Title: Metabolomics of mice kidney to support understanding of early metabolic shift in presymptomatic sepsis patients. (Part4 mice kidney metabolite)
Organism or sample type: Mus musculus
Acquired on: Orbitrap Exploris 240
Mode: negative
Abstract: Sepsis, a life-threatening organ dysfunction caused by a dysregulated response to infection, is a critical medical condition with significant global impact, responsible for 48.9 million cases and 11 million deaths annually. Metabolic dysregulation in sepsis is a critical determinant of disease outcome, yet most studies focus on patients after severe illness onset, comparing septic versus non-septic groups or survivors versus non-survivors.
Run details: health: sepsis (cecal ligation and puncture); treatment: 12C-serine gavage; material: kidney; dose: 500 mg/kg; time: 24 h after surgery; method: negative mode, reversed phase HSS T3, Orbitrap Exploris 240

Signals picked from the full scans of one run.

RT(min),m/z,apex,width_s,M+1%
0.04,133.907,5.2e4,4,-
0.08,200.859,6.1e4,6,-
0.09,143.935,5.2e4,8,-
0.11,197.808,1.5e5,9,-
0.11,195.811,1.2e5,10,-
0.11,199.805,7.5e4,9,-
0.12,209.834,1.8e5,12,-
0.12,255.822,6.6e4,13,-
0.12,257.819,5.8e4,13,-
0.14,203.886,1.1e5,14,-
0.14,159.897,6.2e4,13,-
0.14,347.832,5.0e4,13,-
0.15,167.928,2.8e5,16,-
0.15,213.915,1.8e5,12,-
0.16,219.863,1.5e5,11,-
0.16,133.907,9.8e4,5,-
0.17,161.850,2.3e5,13,-
0.17,163.847,2.2e5,13,-
0.17,123.878,9.2e4,11,-
0.17,169.925,9.0e4,13,-
0.17,230.843,5.0e4,9,-
0.18,102.949,2.1e5,6,-
0.18,189.871,1.3e5,11,-
0.18,148.879,1.0e5,12,-
0.18,238.875,8.8e4,11,-
0.18,165.844,8.8e4,13,-
0.18,184.957,5.8e4,20,-
0.18,242.887,5.7e4,11,-
0.20,129.867,1.5e5,12,-
0.20,143.884,1.0e5,10,-
0.20,122.894,6.8e4,11,-
0.20,145.881,6.1e4,11,-
0.20,210.880,5.4e4,8,-
0.21,187.874,1.9e5,10,-
0.21,91.912,1.2e5,11,-
0.22,213.873,9.0e4,11,-
0.22,226.900,6.6e4,10,-
0.23,252.916,7.5e4,11,-
0.23,150.983,6.6e4,30,-
0.23,234.924,6.6e4,11,-
0.24,177.957,3.5e5,15,-
0.24,123.902,1.8e5,34,-
0.25,146.931,5.8e4,56,-
0.27,200.933,7.7e4,38,-
0.28,656.715,3.2e5,11,30
0.28,511.792,2.6e5,8,23
0.28,465.787,2.4e5,12,30
0.28,348.859,2.4e5,48,-
0.28,196.941,1.2e5,36,-
0.28,274.859,1.1e5,22,-
0.28,654.720,8.8e4,7,32
0.28,232.931,8.0e4,14,-
0.28,188.941,7.1e4,10,-
0.28,212.882,6.7e4,17,-
0.28,159.887,5.4e4,14,-
0.29,494.790,1.4e5,9,30
0.29,611.717,1.1e5,6,37
0.29,145.941,8.8e4,14,-
0.29,498.785,7.8e4,16,-
0.29,199.936,7.1e4,32,-
0.29,138.907,6.9e4,10,-
0.29,509.797,5.9e4,9,-
0.29,408.789,5.8e4,7,-
0.29,321.872,5.5e4,6,-
0.29,147.939,5.4e4,10,-
0.29,189.932,5.3e4,9,-
0.30,98.907,3.4e5,6,-
0.30,180.900,3.3e5,13,-
0.30,344.866,3.3e5,10,11
0.30,307.856,2.5e5,21,-
0.30,136.910,2.4e5,8,-
0.30,308.864,2.3e5,4,-
0.30,326.830,2.1e5,7,-
0.30,239.903,2.0e5,23,-
0.30,144.943,1.5e5,9,-
0.30,170.871,1.2e5,20,-
0.30,126.881,1.2e5,13,-
0.30,349.868,1.2e5,6,-
0.30,182.897,1.2e5,9,-
0.30,362.875,1.1e5,7,24
0.30,197.940,9.9e4,36,-
0.30,121.913,9.7e4,6,-
0.30,416.796,9.4e4,17,-
0.30,298.835,9.4e4,4,-
0.30,482.790,9.2e4,7,26
0.30,334.864,8.5e4,4,-
0.30,172.868,8.4e4,18,-
0.30,554.719,8.4e4,8,24
0.30,188.933,8.2e4,9,-
0.30,230.766,6.8e4,15,-
0.30,262.858,6.5e4,6,-
0.30,328.827,6.4e4,7,-
0.30,252.830,6.2e4,5,-
0.30,270.866,6.1e4,9,-
0.30,207.919,5.9e4,7,-
0.30,100.953,5.7e4,8,-
0.30,335.862,5.6e4,6,-
0.30,100.904,5.5e4,6,-
0.30,316.870,5.5e4,5,33
0.30,330.887,5.4e4,8,-
0.30,263.866,5.1e4,15,-
0.31,334.838,1.1e5,20,-
0.31,100.905,1.0e5,7,-
0.31,453.786,8.6e4,14,-
0.31,128.878,7.8e4,14,-
0.31,234.761,6.9e4,17,-
0.31,342.871,5.8e4,6,-
0.32,136.863,3.8e5,19,-
0.32,148.919,6.0e4,52,-
0.34,178.880,7.2e4,17,-
0.34,138.860,6.5e4,17,-
0.35,157.872,4.1e5,21,-
0.35,170.941,3.0e5,46,-
0.35,154.947,1.5e5,55,-
0.35,461.795,1.3e5,28,-
0.35,159.869,1.0e5,20,-
0.35,210.884,7.2e4,16,-
0.36,142.947,5.3e4,40,-
0.41,232.764,1.0e5,17,-
0.52,68.996,3.4e5,3,-
0.54,463.794,1.3e5,44,-
0.58,315.864,9.9e4,49,-
0.64,129.867,1.5e5,15,-
0.66,199.899,2.3e5,43,-
0.67,255.822,5.8e4,36,-
0.68,68.996,3.6e5,11,-
0.69,148.879,1.2e5,35,-
0.71,161.850,2.2e5,35,-
0.71,187.874,2.1e5,37,-
0.71,143.884,1.0e5,38,-
0.72,221.842,1.1e5,42,-
0.77,226.901,7.9e4,42,-
0.77,145.881,7.2e4,36,-
0.77,165.844,7.0e4,36,-
0.78,68.996,4.0e5,8,-
0.78,123.878,1.0e5,33,-
0.79,158.908,5.9e4,41,-
0.81,133.907,1.3e5,40,-
0.81,352.853,8.2e4,50,-
0.81,220.909,7.2e4,39,-
0.81,141.913,5.1e4,39,-
0.82,189.871,1.5e5,37,-
0.85,116.929,2.7e5,13,-
0.87,100.934,3.1e5,10,-
0.87,163.847,2.3e5,34,-
0.87,153.913,2.0e5,41,-
0.87,219.863,2.0e5,36,-
0.87,223.902,1.4e5,39,-
0.87,213.873,1.1e5,36,-
0.87,293.885,1.1e5,28,-
0.87,169.907,8.1e4,45,-
0.87,85.947,7.7e4,17,-
0.87,210.879,7.2e4,30,-
0.87,119.908,6.3e4,9,-
0.87,240.872,6.2e4,28,-
0.87,171.879,5.2e4,38,-
0.87,151.897,5.2e4,37,-
0.87,157.863,4.9e4,24,-
0.88,238.875,1.4e5,33,-
0.88,248.904,9.8e4,39,-
0.89,123.902,1.8e5,11,-
0.89,103.920,5.9e4,56,-
0.91,102.949,3.4e5,17,-
0.91,155.910,6.7e4,41,-
0.91,246.965,6.6e4,6,-
0.93,162.839,1.8e5,6,-
0.93,160.842,1.6e5,7,-
0.93,126.881,1.2e5,6,-
0.93,136.910,1.2e5,14,-
0.93,128.878,8.7e4,5,-
0.93,334.838,8.4e4,7,-
0.93,159.869,6.3e4,7,-
0.93,187.861,5.9e4,6,-
0.93,326.830,5.8e4,6,-
0.93,183.848,5.6e4,5,-
0.93,164.836,5.3e4,6,-
0.94,242.888,6.4e4,33,-
0.95,123.902,1.6e5,6,-
0.95,265.890,1.0e5,25,-
0.95,275.918,9.5e4,33,-
0.95,197.808,9.4e4,27,-
0.95,195.811,8.0e4,26,-
0.95,125.899,5.8e4,43,-
0.95,230.843,5.3e4,23,-
0.96,228.846,7.6e4,30,-
0.97,209.834,1.7e5,35,-
0.97,283.856,6.0e4,26,-
1.01,233.931,1.8e5,53,9
1.01,143.935,1.7e5,56,-
1.01,173.926,9.8e4,10,-
1.01,85.947,9.3e4,5,-
1.02,402.917,3.6e5,3,35
1.02,131.984,3.6e5,3,11
1.02,163.941,3.3e5,52,3
1.02,386.939,3.2e5,2,-
1.02,129.936,2.9e5,5,-
1.02,179.936,2.3e5,52,-
1.02,312.903,2.3e5,3,-
1.02,314.900,1.8e5,2,-
1.02,289.949,1.6e5,3,-
1.02,275.906,1.6e5,3,-
1.02,418.891,1.5e5,3,34
1.02,387.940,1.4e5,2,-
1.02,516.897,1.3e5,2,45
1.02,316.898,1.3e5,2,-
1.02,388.937,1.3e5,2,-
1.02,340.946,1.2e5,3,-
1.02,320.886,1.1e5,3,-
1.02,102.989,1.1e5,3,-
1.02,115.990,1.0e5,3,-
1.02,303.913,1.0e5,28,-
1.02,307.907,1.0e5,2,-
1.02,178.949,1.0e5,3,-
1.02,116.986,9.9e4,3,-
1.02,532.874,9.4e4,3,-
1.02,244.964,8.4e4,2,-
1.02,205.936,8.1e4,43,-
1.02,268.913,7.1e4,3,-
1.02,276.954,6.6e4,2,-
1.02,117.936,5.9e4,36,-
1.02,112.940,5.7e4,3,-
1.02,264.927,5.5e4,2,-
1.02,149.937,5.3e4,3,-
1.02,161.926,5.2e4,5,-
1.02,389.886,4.9e4,3,-
1.03,302.874,3.4e5,3,13
1.03,136.872,2.4e5,4,-
1.03,294.880,1.4e5,3,30
1.03,325.880,1.2e5,3,-
1.03,110.943,1.1e5,3,-
1.03,154.933,1.0e5,3,-
1.03,274.879,9.5e4,3,-
1.03,144.904,9.3e4,4,-
1.03,434.867,8.9e4,3,-
1.03,276.876,8.4e4,3,30
1.03,327.877,7.6e4,3,-
1.03,188.894,6.9e4,3,-
1.03,100.914,6.4e4,3,-
1.03,308.866,6.0e4,3,-
1.03,102.911,5.6e4,3,-
1.03,190.891,5.6e4,3,-
1.03,260.919,5.5e4,3,-
1.03,548.848,5.4e4,3,-
1.03,156.930,5.1e4,3,-
1.04,170.833,4.1e5,3,-
1.04,134.875,2.0e5,4,-
1.04,180.862,1.2e5,4,-
1.04,178.865,9.7e4,4,-
1.04,138.869,7.2e4,4,-
1.05,168.836,2.5e5,3,-
1.05,625.187,2.1e5,2,-
1.06,226.966,1.2e5,3,-
1.06,152.978,5.7e4,4,-
1.08,259.022,2.1e5,6,-
1.08,84.991,9.4e4,3,-
1.08,323.146,7.0e4,3,-
1.09,198.918,3.8e5,2,-
1.09,232.902,3.8e5,3,-
1.09,130.958,3.0e5,3,-
1.09,194.946,1.8e5,3,-
1.09,258.916,1.6e5,3,-
1.09,344.854,1.5e5,4,-
1.09,214.892,1.4e5,3,-
1.09,328.880,8.7e4,3,-
1.09,680.701,6.9e4,2,-
1.09,342.877,6.3e4,3,-
1.09,232.130,6.1e4,3,-
1.10,176.936,3.0e5,3,-
1.10,98.974,1.1e5,4,-
1.11,132.946,2.5e5,2,-
1.11,258.038,1.7e5,4,-
1.11,120.013,1.0e5,3,-
1.12,163.847,4.2e5,2,-
1.12,161.850,3.8e5,2,-
1.12,166.833,3.8e5,2,-
1.12,136.863,3.3e5,9,-
1.12,209.834,3.2e5,3,-
1.12,125.873,2.6e5,3,-
1.12,216.135,2.3e5,3,-
1.12,157.863,1.5e5,3,-
1.12,115.004,1.4e5,5,-
1.12,138.860,7.1e4,6,-
1.13,191.995,3.6e5,2,-
1.13,243.966,3.0e5,2,-
1.13,127.870,1.9e5,3,-
1.13,161.045,1.5e5,3,-
1.13,199.937,1.2e5,3,-
1.13,201.071,1.2e5,6,-
1.13,260.125,1.1e5,3,-
1.13,203.087,1.0e5,5,-
1.13,203.074,7.3e4,8,-
1.13,303.921,6.2e4,4,-
1.14,101.024,3.9e5,4,-
1.14,72.993,3.5e5,4,-
1.14,146.046,3.3e5,3,-
1.14,79.957,2.8e5,3,-
1.14,88.040,2.5e5,4,-
1.14,157.014,2.4e5,3,-
1.14,163.025,2.2e5,4,-
1.14,221.984,2.0e5,3,-
1.14,307.151,1.3e5,5,-
1.14,215.869,1.2e5,5,-
1.14,190.036,1.2e5,5,-
1.14,223.933,1.1e5,3,-
1.14,255.822,1.1e5,3,-
1.14,217.865,9.9e4,4,-
1.14,200.881,9.2e4,3,-
1.14,257.819,8.9e4,3,-
1.14,125.005,5.7e4,3,-
1.15,168.043,3.8e5,3,-
1.15,387.078,3.7e5,3,-
1.15,133.014,3.4e5,4,-
1.15,191.067,3.3e5,3,-
1.15,228.064,3.0e5,3,-
1.15,300.049,2.8e5,4,-
1.15,168.981,2.3e5,3,-
1.15,269.938,1.7e5,3,-
1.15,85.030,1.7e5,3,-
1.15,178.815,1.4e5,3,-
1.15,210.910,1.2e5,3,-
1.15,73.030,9.4e4,3,-
1.15,310.941,8.4e4,3,-
1.15,268.930,6.3e4,3,-
1.15,99.926,5.0e4,9,-
1.16,214.049,3.7e5,3,-
1.16,129.936,3.0e5,8,-
1.16,142.944,2.7e5,6,-
1.16,218.078,2.1e5,3,-
1.16,259.013,1.8e5,3,-
1.16,205.035,1.5e5,9,-
1.16,158.931,1.3e5,6,-
1.16,222.992,1.2e5,3,-
1.16,144.952,1.2e5,5,-
1.16,211.001,1.1e5,3,-
1.16,243.018,1.0e5,3,-
1.16,193.908,9.1e4,3,-
1.16,122.976,9.0e4,3,-
1.16,207.924,8.1e4,3,-
1.16,307.028,7.3e4,3,-
1.16,173.009,7.2e4,5,-
1.16,159.947,7.0e4,5,-
1.16,158.994,6.7e4,3,-
1.16,316.081,5.7e4,3,-
1.16,113.942,5.5e4,7,-
1.17,449.108,2.7e5,2,-
1.17,196.029,2.0e5,3,-
1.17,241.002,1.8e5,3,-
1.17,221.903,1.2e5,7,-
1.17,85.947,1.1e5,7,-
1.17,274.974,1.0e5,3,-
1.17,177.913,9.6e4,3,-
1.17,246.146,9.3e4,4,-
1.17,298.024,7.9e4,5,-
1.17,203.937,7.6e4,9,-
1.17,225.897,6.6e4,6,-
1.17,142.937,5.1e4,7,-
1.19,289.974,2.9e5,2,-
1.19,274.141,2.0e5,5,-
1.19,236.078,1.5e5,3,-
1.19,307.115,1.5e5,3,-
1.19,201.052,1.3e5,3,-
1.19,161.057,1.3e5,5,-
1.19,299.919,1.1e5,4,-
1.20,258.979,3.6e5,2,-
1.20,225.099,2.0e5,3,-
1.20,126.987,1.1e5,3,-
1.20,159.030,8.3e4,5,-
1.20,226.039,8.2e4,3,-
1.20,127.051,6.8e4,4,-
1.20,277.973,6.6e4,7,-
1.21,202.084,2.3e5,3,-
1.21,156.078,1.8e5,3,-
1.21,174.102,1.0e5,2,-
1.21,91.004,8.1e4,8,-
1.21,184.073,6.6e4,2,-
1.21,241.093,5.6e4,3,-
1.22,253.057,3.6e5,4,-
1.22,242.080,2.9e5,3,-
1.22,129.019,2.8e5,6,-
1.22,209.030,2.8e5,5,-
1.22,293.049,2.6e5,7,-
1.22,399.095,2.1e5,4,-
1.22,147.030,1.6e5,4,-
1.22,397.080,1.4e5,4,-
1.22,221.048,1.3e5,2,-
1.22,171.041,1.1e5,3,-
1.22,322.095,1.1e5,3,-
1.22,398.099,6.8e4,3,-
1.22,182.997,6.6e4,5,-
1.23,138.971,4.1e5,3,-
1.23,352.093,3.4e5,3,-
1.23,71.014,3.0e5,5,-
1.23,286.974,2.9e5,3,-
1.23,245.971,2.9e5,4,-
1.23,366.109,2.4e5,3,-
1.23,161.046,2.0e5,7,-
1.23,253.050,1.9e5,3,-
1.23,369.085,1.7e5,3,-
1.23,315.081,1.7e5,3,-
1.23,246.073,1.6e5,4,-
